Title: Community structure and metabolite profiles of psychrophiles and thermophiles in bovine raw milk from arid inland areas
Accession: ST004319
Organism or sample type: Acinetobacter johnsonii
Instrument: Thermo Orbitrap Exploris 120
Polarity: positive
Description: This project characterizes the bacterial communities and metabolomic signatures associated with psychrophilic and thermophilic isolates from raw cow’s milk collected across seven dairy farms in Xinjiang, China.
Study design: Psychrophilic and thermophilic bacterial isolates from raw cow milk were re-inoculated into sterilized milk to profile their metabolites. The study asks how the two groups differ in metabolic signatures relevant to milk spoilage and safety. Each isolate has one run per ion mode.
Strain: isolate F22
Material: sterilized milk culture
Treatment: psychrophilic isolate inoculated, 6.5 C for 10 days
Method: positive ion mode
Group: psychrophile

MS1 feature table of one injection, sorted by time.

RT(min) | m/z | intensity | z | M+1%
7.38 | 533.2810 | 2.1e5 | - | -
7.38 | 865.4091 | 1.8e5 | - | -
7.38 | 464.3594 | 1.7e5 | - | -
7.38 | 638.2171 | 1.4e5 | - | -
7.39 | 858.8272 | 3.4e5 | - | -
7.39 | 845.2059 | 3.1e5 | - | -
7.39 | 682.6357 | 2.3e5 | - | -
7.39 | 864.6139 | 2.2e5 | - | -
7.39 | 311.3149 | 1.7e5 | - | -
7.39 | 413.3795 | 1.4e5 | - | -
7.39 | 971.4591 | 3.6e5 | - | -
7.39 | 665.5208 | 2.2e5 | - | -
7.39 | 316.3219 | 1.9e5 | - | -
7.39 | 129.1025 | 1.4e5 | - | -
7.40 | 864.8086 | 3.6e5 | - | -
7.40 | 862.6233 | 2.7e5 | - | -
7.40 | 813.6861 | 2.1e5 | - | -
7.40 | 691.3693 | 2.0e5 | - | -
7.40 | 890.5783 | 1.9e5 | - | -
7.40 | 508.5830 | 1.8e5 | - | -
7.40 | 679.4192 | 1.8e5 | - | -
7.40 | 482.3709 | 1.7e5 | - | -
7.40 | 967.7034 | 1.7e5 | - | -
7.40 | 668.6206 | 1.5e5 | - | -
7.40 | 532.3924 | 1.4e5 | - | -
7.40 | 200.9730 | 1.3e5 | - | -
7.40 | 427.2468 | 3.7e5 | - | -
7.40 | 858.4259 | 3.1e5 | - | -
7.40 | 674.4643 | 2.7e5 | - | -
7.40 | 967.4525 | 2.4e5 | - | -
7.40 | 546.3705 | 2.1e5 | - | -
7.40 | 853.6697 | 1.7e5 | - | -
7.40 | 545.4032 | 1.3e5 | - | -
7.41 | 954.5459 | 2.0e5 | - | -
7.41 | 370.3327 | 3.7e5 | - | -
7.41 | 853.8027 | 2.9e5 | - | -
7.41 | 968.6925 | 1.8e5 | - | -
7.41 | 633.4203 | 3.0e5 | 1 | 64
7.41 | 497.3894 | 2.3e5 | - | -
7.41 | 973.4437 | 1.9e5 | - | -
7.41 | 968.4427 | 1.8e5 | - | -
7.41 | 943.6753 | 1.7e5 | - | -
7.41 | 853.2524 | 1.6e5 | - | -
7.42 | 638.3105 | 2.9e5 | - | -
7.42 | 914.5562 | 2.0e5 | - | -
7.43 | 163.9910 | 3.0e5 | - | -
7.43 | 541.4156 | 3.0e5 | - | -
7.43 | 590.3980 | 2.4e5 | - | -
7.43 | 629.4706 | 2.2e5 | - | -
7.43 | 939.1775 | 2.0e5 | - | -
7.43 | 784.0610 | 1.9e5 | - | -
7.43 | 657.4355 | 1.6e5 | - | -
7.43 | 970.6078 | 1.6e5 | - | -
7.43 | 812.7868 | 1.5e5 | - | -
7.43 | 326.3065 | 1.5e5 | - | -
7.43 | 576.3344 | 3.8e5 | - | -
7.43 | 554.2611 | 3.5e5 | - | -
7.43 | 865.2089 | 3.4e5 | - | -
7.43 | 849.4008 | 3.2e5 | - | -
7.43 | 401.2907 | 1.9e5 | - | -
7.43 | 516.8560 | 1.6e5 | - | -
7.44 | 195.1233 | 1.9e5 | - | -
7.45 | 845.3983 | 1.6e5 | - | -
7.45 | 551.3278 | 1.5e5 | - | -
7.46 | 862.2331 | 3.2e5 | - | -
7.46 | 841.4004 | 2.5e5 | - | -
7.46 | 777.3690 | 2.4e5 | - | -
7.46 | 103.0756 | 2.2e5 | - | -
7.46 | 716.5557 | 1.7e5 | - | -
7.47 | 779.3507 | 3.1e5 | - | -
7.47 | 777.1671 | 1.9e5 | - | -
7.48 | 262.1809 | 1.7e5 | - | -
